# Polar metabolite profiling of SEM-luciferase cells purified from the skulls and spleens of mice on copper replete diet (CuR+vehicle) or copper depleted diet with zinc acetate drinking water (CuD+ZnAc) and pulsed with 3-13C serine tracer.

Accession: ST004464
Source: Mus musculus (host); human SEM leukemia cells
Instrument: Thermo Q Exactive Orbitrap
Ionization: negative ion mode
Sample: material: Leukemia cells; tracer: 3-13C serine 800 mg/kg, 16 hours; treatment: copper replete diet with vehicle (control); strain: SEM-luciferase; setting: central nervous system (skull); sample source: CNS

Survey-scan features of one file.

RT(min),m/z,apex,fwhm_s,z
10.76,156.013,1.8e5,16,-
10.76,165.067,1.7e5,9,-
10.76,98.974,1.5e5,10,-
10.76,195.030,1.5e5,5,-
10.78,424.043,4.9e5,29,-
10.78,175.017,3.5e5,7,-
10.78,407.085,2.8e5,62,-
10.78,224.057,2.7e5,46,-
10.78,281.052,2.4e5,20,-
10.78,221.031,2.0e5,14,-
10.78,128.031,1.8e5,12,-
10.78,144.997,1.6e5,7,-
10.78,352.974,1.6e5,8,-
10.80,767.252,3.6e5,12,-
10.80,395.084,2.8e5,20,-
10.80,393.069,2.3e5,27,-
10.82,451.075,5.5e5,18,-
10.82,465.090,3.2e5,28,-
10.82,335.044,3.0e5,24,-
10.82,423.080,1.5e5,9,-
10.84,357.048,4.4e5,10,-
10.84,299.042,2.9e5,17,-
10.84,495.082,1.9e5,30,-
10.86,539.071,3.9e5,18,-
10.86,186.047,3.4e5,16,-
10.86,101.036,2.5e5,13,-
10.86,185.046,2.2e5,15,-
10.86,152.996,2.0e5,49,-
10.86,337.042,2.0e5,17,-
10.88,245.031,1.5e6,15,1
10.88,334.011,1.1e6,13,-
10.88,408.061,5.2e5,45,-
10.88,206.031,2.9e5,17,-
10.88,318.096,2.7e5,16,-
10.88,208.986,2.3e5,15,-
10.88,221.061,1.9e5,17,-
10.88,159.067,1.8e5,6,-
10.88,291.009,1.5e5,5,-
10.88,452.077,1.5e5,14,-
10.90,742.073,1.4e6,12,1
10.90,425.083,7.9e5,14,-
10.90,241.060,6.5e5,27,-
10.90,291.017,3.3e5,16,-
10.90,240.052,2.3e5,45,-
10.90,471.079,1.9e5,12,-
10.90,380.093,1.8e5,8,-
10.90,731.067,1.4e5,9,-
10.92,335.008,3.9e6,13,1
10.92,341.074,2.4e6,17,1
10.92,367.053,1.6e6,30,-
10.92,303.018,1.3e6,15,-
10.92,275.042,8.4e5,27,-
10.92,319.013,8.4e5,12,-
10.92,309.508,7.1e5,14,2
10.92,295.032,5.9e5,12,-
10.92,337.023,4.9e5,13,-
10.92,302.021,4.3e5,8,-
10.92,578.962,4.1e5,23,-
10.92,263.022,3.1e5,14,-
10.92,407.064,2.6e5,31,-
10.92,246.991,2.6e5,7,-
10.92,295.068,2.6e5,30,-
10.92,362.994,2.5e5,59,-
10.92,429.090,2.2e5,7,-
10.92,113.036,1.5e5,8,-
10.92,435.080,1.4e5,8,-
10.94,149.010,1.0e6,13,-
10.94,275.089,8.5e5,12,-
10.94,195.030,2.0e5,36,-
10.94,91.040,1.8e5,22,-
10.94,127.052,1.8e5,12,-
10.96,263.042,2.9e5,36,-
10.96,207.030,2.5e5,54,-
10.96,485.098,2.3e5,13,-
10.96,171.103,1.9e5,22,-
10.96,426.085,1.8e5,14,-
10.96,298.158,1.4e5,12,-
10.98,88.988,3.0e6,35,-
10.98,393.009,8.8e5,25,-
10.98,349.056,5.0e5,15,-
10.98,184.062,4.7e5,64,-
10.98,396.972,3.3e5,18,-
10.98,233.031,2.6e5,29,-
10.98,82.030,2.2e5,17,-
10.98,180.031,2.0e5,31,-
10.98,194.047,1.9e5,21,-
10.98,522.080,1.7e5,9,-
10.98,123.995,1.7e5,36,-
11.00,288.918,7.1e5,81,-
11.00,580.960,3.5e5,24,-
11.00,304.062,2.8e5,27,-
11.00,319.032,2.1e5,7,-
11.00,124.004,1.9e5,15,-
11.00,119.035,1.8e5,12,-
11.02,303.084,1.9e6,14,1
11.02,235.047,4.7e5,23,-
11.02,166.055,4.4e5,59,-
11.02,206.968,4.2e5,22,-
11.02,377.015,3.7e5,17,-
11.02,213.041,3.7e5,21,-
11.02,505.066,3.4e5,20,-
11.02,166.051,2.3e5,65,-
11.02,327.181,2.2e5,52,-
11.02,215.057,1.7e5,7,-
11.03,265.057,7.8e5,13,-
11.03,297.884,6.5e5,35,-
11.03,523.076,6.4e5,19,-
11.03,285.074,6.4e5,10,-
11.03,343.033,5.8e5,18,-
11.03,313.021,4.7e5,15,-
11.03,541.087,4.2e5,31,-
11.03,198.000,4.1e5,15,-
11.03,201.005,3.1e5,24,-
11.03,361.019,3.0e5,7,-
11.03,260.126,2.5e5,9,-
11.03,288.132,2.3e5,9,-
11.03,499.989,2.3e5,10,-
11.03,370.980,2.3e5,6,-
11.03,294.180,2.3e5,25,-
11.03,246.043,2.2e5,25,-
11.03,173.082,1.7e5,25,-
11.05,380.017,1.9e6,15,1
11.05,426.071,1.2e6,21,1
11.05,285.026,1.0e6,15,-
11.05,168.031,2.5e5,9,-
11.05,231.052,2.4e5,25,-
11.05,183.030,2.3e5,16,-
11.05,300.050,2.3e5,7,-
11.05,241.036,2.2e5,27,-
11.05,261.074,2.0e5,8,-
11.05,200.009,1.6e5,19,-
11.05,130.015,1.5e5,13,-
11.07,423.995,8.9e5,13,-
11.07,185.990,3.2e5,13,-
11.07,261.062,2.8e5,53,-
11.07,247.047,2.4e5,9,-
11.07,351.058,1.4e5,13,-
11.09,117.020,2.1e6,123,-
11.09,168.981,1.2e6,12,-
11.09,365.038,8.1e5,15,-
11.09,477.071,6.7e5,13,-
11.09,189.505,4.2e5,13,-
11.09,368.057,2.7e5,31,-
11.09,249.062,2.5e5,24,-
11.09,287.924,2.3e5,17,-
11.09,157.062,1.5e5,15,-
11.11,322.046,1.9e6,15,1
11.11,172.959,4.5e5,61,-
11.11,187.062,2.6e5,30,-
11.11,113.036,2.5e5,5,-
11.11,73.030,2.4e5,67,-
11.11,159.067,2.1e5,13,-
11.11,385.064,2.1e5,22,-
11.11,113.000,2.0e5,8,-
11.11,186.041,2.0e5,12,-
11.11,147.050,1.8e5,23,-
11.11,146.018,1.6e5,31,-
11.13,270.993,3.8e5,19,-
11.13,232.011,2.7e5,18,-
11.15,259.023,9.6e5,13,-
11.15,193.036,6.7e5,22,-
11.15,229.977,5.4e5,72,-
11.15,227.202,3.0e5,38,-
11.15,137.036,2.3e5,12,-
11.15,513.092,2.2e5,50,-
11.15,229.047,2.0e5,7,-
11.15,476.075,1.9e5,10,-
11.15,94.030,1.8e5,14,-
11.17,279.037,9.6e5,14,-
11.17,305.053,8.1e5,24,-
11.17,441.071,4.8e5,13,-
11.17,426.939,3.9e5,67,-
11.17,247.058,3.3e5,9,-
11.17,425.075,3.1e5,22,-
11.17,271.058,2.8e5,9,-
11.17,257.031,2.5e5,19,-
11.17,335.017,2.2e5,22,-
11.17,335.044,2.2e5,16,-
11.17,129.056,2.1e5,36,-
11.17,277.145,1.5e5,19,-
11.19,313.005,3.3e6,16,-
11.19,312.009,9.7e5,13,-
11.19,390.983,4.9e5,12,-
11.19,304.080,2.9e5,14,-
11.19,337.043,2.6e5,22,-
11.19,410.104,2.6e5,17,-
11.19,124.017,2.5e5,20,-
11.19,461.905,2.1e5,29,-
11.19,100.004,2.1e5,24,-
11.19,208.986,1.9e5,15,-
11.19,175.036,1.9e5,10,-
11.19,200.003,1.5e5,12,-
11.21,205.036,9.7e5,13,-
11.21,289.069,8.5e5,10,-
11.21,826.414,2.4e5,9,-
11.21,395.025,2.3e5,9,-
11.21,321.056,1.8e5,15,-
11.23,643.120,3.5e5,13,-
11.23,140.981,2.7e5,6,-
11.23,266.090,2.0e5,17,-
11.25,426.059,2.9e5,19,-
11.25,94.993,1.7e5,23,-
11.25,505.085,1.6e5,10,-
11.27,409.100,1.3e6,24,-
11.27,393.050,8.6e5,16,-
11.27,304.997,6.1e5,13,-
11.27,929.304,6.1e5,20,1
11.27,100.988,5.3e5,16,-
11.27,314.007,2.7e5,13,-
11.27,485.061,2.3e5,13,-
11.27,304.001,2.2e5,9,-
11.27,283.068,2.2e5,13,-
11.27,101.061,1.7e5,29,-
11.27,349.043,1.6e5,19,-
11.28,254.982,5.3e5,20,-
11.28,464.147,2.5e5,21,-
11.28,235.027,2.0e5,29,-
11.28,82.678,1.6e5,7,-
11.30,744.089,4.3e6,14,1
11.30,236.024,1.8e6,13,1
11.30,427.055,1.4e6,13,1
11.30,186.965,1.0e6,14,-
11.30,391.053,7.5e5,22,1
11.30,766.071,3.5e5,13,-
11.30,322.972,2.4e5,32,-
11.30,573.067,2.0e5,10,-
11.30,269.213,1.8e5,7,-
11.30,171.103,1.8e5,23,-
11.30,172.971,1.6e5,7,-
11.30,640.083,1.6e5,17,-
11.30,82.679,1.6e5,9,-
11.30,107.000,1.5e5,16,-
11.32,221.939,4.1e5,12,-
11.32,365.019,3.9e5,14,-
11.32,321.009,3.5e5,10,-
11.32,214.997,2.7e5,19,-
11.32,88.965,2.7e5,13,-
11.32,251.990,2.4e5,9,-
11.32,272.055,2.3e5,8,-
11.32,91.040,2.1e5,10,-
11.32,104.036,2.0e5,29,-
11.34,306.016,1.7e6,13,1
11.34,110.970,1.6e6,14,-
11.34,263.022,4.3e5,12,-
11.34,261.007,2.4e5,17,-
11.34,189.041,2.4e5,42,-
11.34,230.008,2.4e5,9,-
11.34,399.060,2.3e5,42,-
11.34,119.035,2.2e5,27,-
11.34,194.047,1.6e5,14,-
11.36,265.021,1.7e6,22,1
11.36,289.002,1.2e6,15,-
11.36,200.966,1.0e6,12,-
11.36,298.918,8.4e5,10,-
11.36,132.995,7.3e5,9,-
11.36,204.980,5.4e5,10,-
11.36,155.035,4.4e5,17,-
11.36,245.012,4.3e5,15,-
11.36,202.942,4.3e5,14,-
11.36,288.005,4.1e5,16,-
11.36,233.012,3.1e5,15,-
11.36,380.053,2.8e5,24,-
11.36,193.062,2.7e5,29,-
11.36,153.031,2.4e5,10,-
11.36,115.040,2.3e5,37,-
11.36,329.029,2.1e5,8,-
11.36,201.022,1.9e5,10,-
11.36,127.052,1.7e5,21,-
11.36,313.166,1.5e5,19,-
11.38,148.955,2.7e6,12,-
11.38,273.007,1.8e6,16,1
11.38,201.041,1.3e6,14,-
11.38,381.049,7.4e5,35,-
11.38,287.954,4.1e5,16,-
11.38,291.017,3.1e5,12,-
11.38,276.988,2.2e5,20,-
11.38,277.019,2.1e5,8,-
11.38,425.095,2.0e5,23,-
11.38,131.999,1.8e5,8,-
11.38,225.041,1.8e5,14,-
11.38,373.044,1.7e5,12,-
11.38,233.155,1.5e5,9,-
11.40,465.984,9.1e5,14,-
11.40,281.016,7.2e5,22,-
11.40,209.977,6.2e5,15,-
11.40,352.974,2.5e5,34,-
11.40,165.067,1.5e5,13,-
11.42,203.020,4.5e5,14,-
11.42,826.079,4.4e5,20,-
11.42,272.010,4.0e5,17,-
11.42,318.095,3.6e5,13,-
11.42,83.025,3.3e5,13,-
11.42,263.005,2.5e5,16,-
11.42,89.011,2.3e5,12,-
11.42,88.966,2.0e5,9,-
11.42,124.004,2.0e5,10,-
11.42,386.017,1.9e5,13,-
11.42,295.068,1.8e5,10,-
11.44,588.078,4.2e6,13,1
11.44,210.973,2.3e6,15,-
11.44,293.535,1.2e6,15,2
11.44,201.136,1.2e6,22,1
11.44,215.057,7.5e5,17,-
11.44,88.985,5.2e5,8,-
11.44,208.948,2.3e5,17,-
11.44,259.055,2.1e5,28,-
11.46,288.951,1.3e6,16,-
11.46,335.063,4.1e5,25,-
11.46,217.017,2.7e5,13,-
11.46,294.180,2.6e5,35,-
11.46,143.035,2.0e5,43,-
11.46,173.082,2.0e5,20,-
11.46,347.042,1.5e5,5,-
11.48,408.048,1.2e6,30,-
11.48,633.131,6.5e5,12,-
11.48,270.940,5.6e5,15,-
11.48,275.089,3.9e5,13,-
11.48,226.182,2.6e5,37,-
11.48,256.971,2.6e5,10,-
11.48,243.045,2.4e5,59,-
11.48,246.043,2.4e5,30,-
11.48,251.078,2.2e5,14,-
11.48,146.018,1.4e5,7,-
11.50,303.037,8.5e5,18,-
11.50,306.571,3.6e5,7,-
11.50,231.052,2.9e5,15,-
11.50,248.079,2.7e5,14,-
11.50,304.062,2.3e5,10,-
11.50,208.938,2.2e5,18,-
11.50,198.955,1.6e5,9,-
11.52,306.067,3.9e5,13,-
11.52,711.115,2.9e5,7,-
11.52,991.695,2.7e5,21,-
11.52,168.964,2.6e5,13,-
11.52,377.014,2.4e5,13,-
11.52,452.084,2.3e5,5,-
11.52,731.098,2.1e5,8,-
11.52,158.010,1.9e5,29,-
11.52,617.155,1.7e5,6,-
11.52,233.031,1.5e5,12,-
11.54,562.950,1.1e6,8,1
11.54,359.004,4.0e5,17,-
11.54,246.063,3.8e5,9,-
11.54,320.063,2.9e5,12,-
11.54,148.965,2.2e5,13,-
11.54,170.995,2.1e5,20,-
11.54,763.103,2.1e5,8,-
11.54,130.040,1.5e5,13,-
11.55,409.045,4.6e6,30,1
11.55,138.971,7.8e5,14,-
11.55,205.000,6.7e5,15,-
11.55,124.023,2.8e5,38,-
11.55,304.080,2.5e5,10,-
11.55,991.296,2.2e5,12,-
11.55,110.036,2.0e5,20,-
11.55,197.959,1.7e5,10,-
11.55,433.064,1.6e5,15,-
11.57,264.943,2.0e6,9,-
11.57,709.118,1.0e6,12,1
11.57,272.993,6.2e5,10,-
11.57,176.927,2.9e5,8,-
11.57,187.025,2.7e5,14,-
11.57,164.036,2.2e5,68,-
11.57,194.938,2.2e5,8,-
11.57,193.062,1.9e5,6,-
11.57,156.013,1.9e5,18,-
11.57,168.031,1.8e5,24,-
11.59,197.980,2.6e6,13,-
11.59,492.934,2.1e6,13,1
11.59,118.942,1.8e6,13,-
11.59,380.545,1.5e6,14,1
11.59,247.058,1.1e6,13,-
11.59,197.969,4.0e5,20,-
11.59,306.998,3.0e5,10,-
11.59,159.067,1.8e5,12,-
11.61,110.991,4.0e6,62,-
11.61,261.073,1.6e6,14,1
11.61,98.956,1.6e6,12,-
11.61,186.005,1.5e6,16,-
11.61,216.910,9.4e5,10,-
11.61,313.983,4.5e5,10,-
11.61,383.999,4.4e5,10,-
11.61,539.071,2.3e5,18,-
11.61,503.056,2.3e5,14,-
11.61,423.080,2.0e5,22,-
11.63,142.015,8.0e5,15,-
11.63,196.924,6.1e5,12,-
11.63,762.101,5.5e5,16,-
11.63,304.983,3.4e5,12,-
11.63,170.010,3.4e5,24,-
11.63,174.938,2.5e5,7,-
11.63,521.061,2.3e5,17,-
11.63,97.960,2.3e5,14,-
11.63,94.993,2.1e5,24,-
11.63,129.056,1.8e5,15,-
11.63,507.995,1.7e5,9,-
11.65,308.979,1.1e6,29,-
11.65,229.047,4.0e5,12,-
11.65,107.000,3.2e5,13,-
11.65,153.031,2.4e5,8,-
